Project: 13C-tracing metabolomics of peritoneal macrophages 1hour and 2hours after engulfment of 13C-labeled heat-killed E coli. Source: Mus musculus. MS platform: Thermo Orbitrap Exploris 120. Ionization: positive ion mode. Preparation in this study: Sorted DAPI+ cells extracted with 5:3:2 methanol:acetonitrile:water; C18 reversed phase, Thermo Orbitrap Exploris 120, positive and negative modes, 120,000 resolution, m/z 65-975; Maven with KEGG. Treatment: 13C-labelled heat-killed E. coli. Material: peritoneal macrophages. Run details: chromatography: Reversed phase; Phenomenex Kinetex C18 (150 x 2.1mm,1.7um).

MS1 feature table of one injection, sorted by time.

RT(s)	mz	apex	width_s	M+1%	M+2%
183	754.537	1.7e5	3	49	-
183	876.550	1.4e5	3	60	-
183	818.604	1.3e5	3	52	-
183	740.557	1.1e5	2	50	-
183	395.220	1.1e5	2	-	-
183	814.536	8.5e4	15	-	-
183	814.574	8.4e4	3	49	-
183	728.521	5.8e4	2	-	-
183	86.729	5.5e4	2	-	-
183	785.610	4.8e4	4	-	-
183	798.542	4.7e4	20	-	-
183	397.216	4.2e4	2	-	-
183	844.619	4.0e4	5	-	-
183	854.569	1.8e5	13	58	-
183	140.068	1.7e5	3	-	-
183	842.604	5.9e4	5	-	-
183	103.087	9.3e4	5	-	-
183	582.458	5.7e4	2	-	-
184	884.607	1.2e5	4	52	-
184	407.436	1.1e5	7	38	-
184	587.413	5.3e4	1	-	-
184	557.413	4.7e4	3	-	-
184	130.098	4.0e4	17	-	-
184	862.626	1.6e5	4	59	-
184	328.321	5.1e4	1	-	-
184	793.559	1.6e5	16	-	-
184	537.878	5.0e4	2	-	-
184	538.432	5.0e4	2	-	-
184	540.526	4.9e4	9	-	-
184	535.400	4.4e4	2	-	-
184	543.387	5.2e4	2	-	-
184	782.061	4.0e4	14	-	-
185	99.092	2.7e5	8	-	-
185	112.520	1.0e5	1	-	-
185	499.361	6.6e4	2	-	-
185	406.329	4.3e4	3	-	-
185	576.466	4.0e4	8	-	-
185	513.387	6.2e4	2	60	-
185	455.335	5.8e4	2	-	-
185	815.539	4.7e4	16	-	-
186	101.035	4.4e5	6	-	-
186	515.865	4.2e4	2	-	-
186	110.522	5.1e4	17	-	-
186	411.309	5.0e4	1	-	-
186	491.374	4.3e4	2	-	-
186	112.520	1.1e5	2	-	-
186	493.852	3.9e4	2	-	-
187	398.174	4.5e4	6	-	-
187	357.147	4.0e5	9	18	-
187	112.520	1.1e5	3	-	-
187	811.686	4.2e4	9	-	-
188	158.092	3.9e4	11	-	-
188	425.135	1.1e5	5	-	-
188	140.118	2.8e5	6	-	-
188	125.107	1.4e5	8	-	-
188	127.123	4.8e4	7	-	-
188	112.095	4.8e4	8	-	-
188	117.066	4.3e4	21	-	-
188	429.373	5.9e4	4	-	-
189	84.286	4.9e4	43	-	-
189	810.682	7.2e4	7	-	-
189	457.287	8.9e4	2	-	-
189	452.519	4.1e4	4	-	-
190	479.269	7.0e4	2	-	-
190	502.345	4.8e4	1	-	-
190	833.668	7.1e4	10	-	-
190	175.098	1.5e5	2	-	-
190	216.124	5.5e4	8	-	-
190	214.109	4.8e4	8	-	-
190	112.520	8.8e4	1	-	-
190	642.515	4.5e4	2	-	-
191	628.195	3.0e5	2	46	32
191	633.151	1.1e5	2	50	30
191	598.489	5.4e4	2	-	-
191	656.226	4.1e4	1	-	-
192	610.185	5.0e5	10	49	31
192	123.079	3.7e5	1	-	-
192	136.087	3.0e5	4	-	-
192	107.061	1.6e5	1	-	-
192	96.068	1.1e5	2	-	-
192	164.043	4.2e4	19	-	-
192	175.098	1.5e5	1	-	-
192	832.664	1.2e5	12	-	-
192	216.124	5.1e4	2	-	-
192	214.109	4.4e4	1	-	-
192	623.453	4.3e4	1	-	-
192	100.063	4.3e4	5	-	-
193	554.463	5.6e4	2	-	-
193	473.103	7.0e4	2	-	-
193	431.165	4.1e4	2	-	-
193	471.105	1.3e5	2	-	-
193	202.109	1.0e5	1	-	-
193	172.115	2.8e5	2	-	-
193	112.520	1.1e5	3	-	-
193	371.358	1.0e5	8	-	-
193	204.087	7.2e4	2	-	-
193	510.437	5.6e4	2	-	-
193	601.440	4.0e4	1	-	-
193	119.528	4.0e4	3	-	-
194	814.574	4.0e4	10	-	-
194	133.033	3.9e4	6	-	-
194	443.205	4.7e4	4	-	-
194	202.109	7.9e4	1	-	-
194	579.427	4.6e4	2	-	-
194	471.366	7.2e4	2	-	-
194	466.410	6.2e4	2	-	-
195	147.067	4.8e4	20	-	-
195	261.182	4.1e4	7	-	-
195	112.520	9.7e4	3	-	-
195	427.339	6.7e4	3	-	-
195	422.384	5.8e4	2	-	-
195	557.414	5.2e4	2	-	-
195	216.125	4.4e4	3	-	-
195	487.231	1.1e5	3	-	-
195	353.230	5.2e4	10	-	-
195	262.177	4.0e4	3	-	-
196	427.267	5.5e4	10	-	-
196	663.454	3.9e4	19	-	-
196	383.313	5.6e4	3	-	-
196	537.878	4.0e4	1	-	-
197	535.400	4.4e4	2	-	-
197	284.295	4.2e5	2	20	-
197	162.090	4.3e4	6	-	-
197	113.107	2.7e5	4	-	-
197	148.087	1.1e5	4	-	-
197	193.145	1.0e5	9	-	-
197	531.258	7.4e4	3	-	-
197	513.387	4.8e4	2	-	-
197	174.077	4.3e4	11	-	-
198	175.098	1.8e5	8	-	-
198	154.134	1.5e5	4	-	-
198	127.123	6.3e4	3	-	-
198	207.160	5.1e4	4	-	-
198	173.082	5.0e4	5	-	-
198	168.150	5.0e4	15	-	-
198	159.067	4.9e4	10	-	-
198	197.103	4.6e4	6	-	-
198	174.090	4.5e4	15	-	-
198	143.082	4.4e4	3	-	-
198	214.108	4.2e4	2	-	-
198	108.068	4.1e4	30	-	-
198	112.520	1.1e5	5	-	-
198	223.167	4.3e4	3	-	-
198	214.141	4.3e4	49	-	-
198	178.134	4.1e4	17	-	-
198	206.104	4.0e4	10	-	-
198	227.104	3.9e4	9	-	-
199	111.092	9.3e5	2	-	-
199	138.103	4.1e5	4	-	-
199	155.129	3.8e5	3	-	-
199	99.092	3.3e5	4	-	-
199	179.129	2.9e5	4	-	-
199	140.118	2.9e5	4	-	-
199	310.310	2.5e5	2	22	-
199	181.145	2.4e5	4	-	-
199	125.107	2.2e5	2	-	-
199	114.103	2.1e5	2	-	-
199	196.156	1.7e5	3	-	-
199	142.097	1.7e5	4	-	-
199	142.134	1.3e5	3	-	-
199	235.167	1.1e5	3	-	-
199	103.087	1.1e5	4	-	-
199	156.113	6.2e4	4	-	-
199	129.102	6.0e4	5	-	-
199	274.178	5.7e4	6	-	-
199	237.182	5.6e4	4	-	-
199	158.092	5.3e4	7	-	-
199	168.132	5.1e4	4	-	-
199	144.113	5.0e4	5	-	-
199	575.284	4.8e4	3	-	-
199	166.117	3.9e4	18	-	-
199	220.119	3.9e4	11	-	-
199	119.037	3.9e4	2	-	-
199	107.061	1.3e5	2	-	-
199	258.146	3.9e4	23	-	-
199	214.108	4.8e4	3	-	-
199	234.171	4.5e4	24	-	-
199	232.156	4.5e4	10	-	-
199	241.119	4.3e4	5	-	-
199	180.149	4.3e4	18	-	-
199	218.104	4.1e4	10	-	-
199	272.162	4.0e4	8	-	-
200	520.139	6.8e4	6	53	-
200	540.159	2.4e5	6	30	-
200	524.371	6.6e4	9	-	-
200	541.121	5.5e5	6	42	31
200	782.061	4.6e4	7	-	-
200	90.977	9.2e5	33	-	-
200	564.197	1.7e5	5	43	34
200	519.139	1.6e5	5	-	-
201	557.095	8.6e4	5	44	-
201	112.520	1.2e5	3	-	-
201	698.500	4.2e4	4	-	-
202	670.468	8.4e4	2	34	-
202	684.203	6.5e4	13	-	-
202	675.423	5.7e4	4	64	-
202	131.082	2.1e5	3	-	-
202	74.060	2.1e5	12	-	-
202	70.065	1.3e5	1	-	-
202	101.108	1.2e5	2	-	-
202	72.081	1.1e5	14	-	-
202	119.082	7.7e4	3	-	-
202	100.063	5.5e4	12	-	-
202	439.150	8.4e4	7	-	-
202	98.080	5.9e4	4	-	-
202	507.138	4.8e4	5	-	-
202	100.040	4.4e4	5	-	-
202	112.095	4.0e4	16	-	-
203	214.109	6.9e4	3	-	-
203	306.895	4.1e4	29	-	-
203	70.048	3.9e4	8	-	-
203	371.163	3.3e5	11	22	-
203	310.310	4.2e4	2	-	-
203	398.842	3.9e4	5	-	-
204	112.520	1.2e5	2	-	-
205	407.847	3.9e4	7	-	-
205	808.077	4.0e4	2	-	-
205	110.522	4.6e4	8	-	-
205	161.970	5.3e4	26	-	-
206	609.416	4.5e4	5	-	-
207	100.087	4.6e4	4	-	-
207	112.087	9.5e5	2	5	-
207	111.092	9.1e5	4	-	-
207	163.098	9.1e5	3	7	-
207	153.114	9.0e5	2	8	-
207	151.098	6.4e5	5	5	-
207	122.071	5.6e5	5	-	-
207	165.113	5.4e5	3	9	-
207	167.129	5.3e5	2	-	-
207	136.087	4.8e5	1	5	-
207	140.082	4.7e5	2	-	-
207	138.103	4.6e5	4	-	-
207	99.092	4.3e5	2	-	-
207	161.082	4.3e5	2	8	-
207	192.124	3.8e5	1	-	-
207	149.082	3.5e5	9	-	-
207	155.129	3.4e5	2	-	-
207	140.118	3.3e5	2	-	-
207	113.108	3.0e5	4	-	-
207	169.145	2.9e5	2	-	-
207	179.093	2.9e5	3	-	-
207	152.118	2.8e5	1	-	-
207	194.140	2.7e5	2	-	-
207	179.129	2.6e5	3	-	-
207	175.098	2.6e5	3	-	-
207	178.109	2.5e5	2	-	-
207	95.061	2.5e5	3	-	-
207	177.113	2.5e5	4	-	-
207	114.103	2.4e5	7	-	-
207	181.145	2.3e5	4	-	-
207	150.103	2.3e5	3	-	-
207	190.109	2.2e5	3	-	-
207	109.076	2.1e5	10	-	-
207	98.072	2.0e5	1	-	-
207	129.066	2.0e5	5	-	-
207	180.124	2.0e5	4	-	-
207	206.140	1.9e5	3	-	-
207	154.134	1.9e5	4	-	-
207	202.109	1.8e5	3	-	-
207	138.066	1.6e5	8	-	-
207	167.093	1.6e5	2	-	-
207	176.093	1.5e5	5	-	-
207	137.082	1.5e5	1	-	-
207	142.098	1.5e5	2	-	-
207	204.124	1.5e5	11	-	-
207	196.156	1.4e5	2	-	-
207	208.156	1.4e5	5	-	-
207	188.093	1.4e5	3	-	-
207	200.093	1.4e5	3	-	-
207	191.129	1.3e5	3	-	-
207	164.118	1.3e5	3	-	-
207	218.140	1.3e5	1	-	-
207	125.071	1.3e5	5	-	-
207	166.097	1.2e5	2	-	-
207	220.156	1.2e5	2	-	-
207	120.056	1.2e5	21	-	-
207	148.087	1.2e5	5	-	-
207	235.167	1.2e5	1	-	-
207	115.087	1.2e5	5	-	-
207	166.134	1.2e5	2	-	-
207	139.098	1.2e5	1	-	-
207	193.145	1.2e5	1	-	-
207	160.074	1.1e5	2	-	-
207	152.082	1.1e5	3	-	-
207	154.097	1.1e5	5	-	-
207	170.092	1.1e5	3	-	-
207	219.135	1.1e5	1	-	-
207	189.113	1.1e5	3	-	-
207	231.135	1.0e5	3	-	-
207	233.151	9.9e4	2	-	-
207	134.071	9.6e4	2	-	-
207	165.077	9.5e4	4	-	-
207	156.077	8.9e4	3	-	-
207	121.064	8.8e4	1	-	-
207	181.108	8.6e4	2	-	-
207	222.171	8.5e4	2	-	-
207	169.108	8.4e4	2	-	-
207	247.167	8.3e4	2	-	-
207	176.106	8.2e4	4	-	-
207	173.082	8.2e4	3	-	-
207	182.140	7.8e4	3	-	-
207	177.077	7.8e4	2	-	-
207	229.120	7.7e4	3	-	-
207	210.171	7.7e4	2	-	-
207	195.160	7.4e4	3	-	-
207	183.160	7.3e4	3	-	-
207	127.087	7.3e4	3	-	-
207	162.103	7.2e4	2	-	-
207	218.104	6.8e4	4	-	-
207	193.108	6.7e4	3	-	-
207	245.151	6.4e4	3	-	-
207	117.066	6.4e4	4	-	-
207	243.136	6.4e4	3	-	-
207	234.171	6.3e4	10	-	-
207	156.113	6.3e4	2	-	-
207	183.124	6.3e4	4	-	-
207	206.104	6.2e4	4	-	-
207	168.113	6.1e4	5	-	-
207	174.090	5.9e4	3	-	-
207	208.119	5.9e4	14	-	-
207	237.182	5.9e4	7	-	-
207	178.134	5.8e4	4	-	-
207	215.104	5.7e4	3	-	-
207	144.113	5.6e4	5	-	-
207	205.145	5.4e4	4	-	-
207	203.104	5.3e4	5	-	-
207	183.088	5.3e4	3	-	-
207	158.092	5.2e4	7	-	-
207	197.103	5.2e4	4	-	-
207	149.095	5.1e4	2	-	-
207	174.077	4.9e4	14	-	-
207	227.104	4.8e4	4	-	-
207	261.182	4.7e4	15	-	-
207	168.150	4.7e4	4	-	-
207	230.140	4.6e4	28	-	-
207	223.166	4.5e4	1	-	-
207	211.119	4.5e4	8	-	-
207	236.187	4.2e4	2	-	-
207	191.093	4.2e4	11	-	-
207	164.093	4.1e4	5	-	-
207	187.098	4.0e4	15	-	-
207	121.076	3.9e4	3	-	-
207	101.108	2.1e5	2	-	-
207	142.134	1.5e5	2	-	-
207	70.065	1.4e5	2	-	-
207	123.092	8.9e4	2	-	-
207	108.056	8.7e4	2	-	-
207	124.051	7.7e4	2	-	-
207	96.056	7.2e4	4	-	-
207	147.067	6.7e4	3	-	-
207	139.123	6.4e4	2	-	-
207	156.150	6.2e4	3	-	-
207	135.067	6.1e4	5	-	-
207	130.134	6.0e4	13	-	-
207	127.123	6.0e4	2	-	-
207	220.119	5.5e4	4	-	-
207	186.077	4.6e4	2	-	-
207	776.233	5.9e4	3	67	66
207	810.527	4.5e4	14	-	-
207	238.907	4.0e4	31	-	-
208	88.112	8.6e5	69	-	-
208	407.847	4.8e4	9	-	-
208	788.558	4.2e4	2	-	-
208	209.103	5.4e4	10	-	-
208	381.352	6.8e4	4	-	-
208	398.842	4.4e4	7	-	-
209	217.120	1.4e5	2	-	-
209	112.520	1.0e5	2	-	-
210	786.505	7.4e4	14	-	-
211	553.390	4.7e5	9	-	-
211	531.408	1.8e5	7	-	-
211	576.466	7.1e4	6	31	-
211	120.026	4.6e4	13	-	-
211	113.107	2.6e5	7	-	-
211	140.118	2.6e5	4	-	-
211	748.528	1.3e5	19	-	-
211	127.123	4.4e4	4	-	-
212	125.107	1.9e5	5	-	-
212	554.393	1.5e5	9	-	-
212	216.125	1.0e5	5	-	-
212	221.151	9.2e4	27	-	-
212	249.182	6.7e4	5	-	-
212	237.182	5.1e4	7	-	-
212	214.109	5.0e4	2	-	-
212	162.090	4.8e4	12	-	-
212	223.167	4.4e4	5	-	-
212	144.113	4.2e4	4	-	-
212	186.077	4.0e4	6	-	-
212	765.526	1.2e5	12	-	-
212	749.532	6.8e4	18	-	-
212	232.156	4.9e4	10	-	-
212	260.162	4.3e4	7	-	-
213	168.132	4.3e4	9	-	-
213	241.120	3.9e4	4	-	-
213	764.523	2.4e5	14	-	-
213	532.411	6.7e4	7	-	-
213	119.037	4.4e4	4	-	-
213	101.071	6.9e5	5	4	-
213	123.079	6.7e5	1	5	-
213	101.035	5.0e5	3	-	-
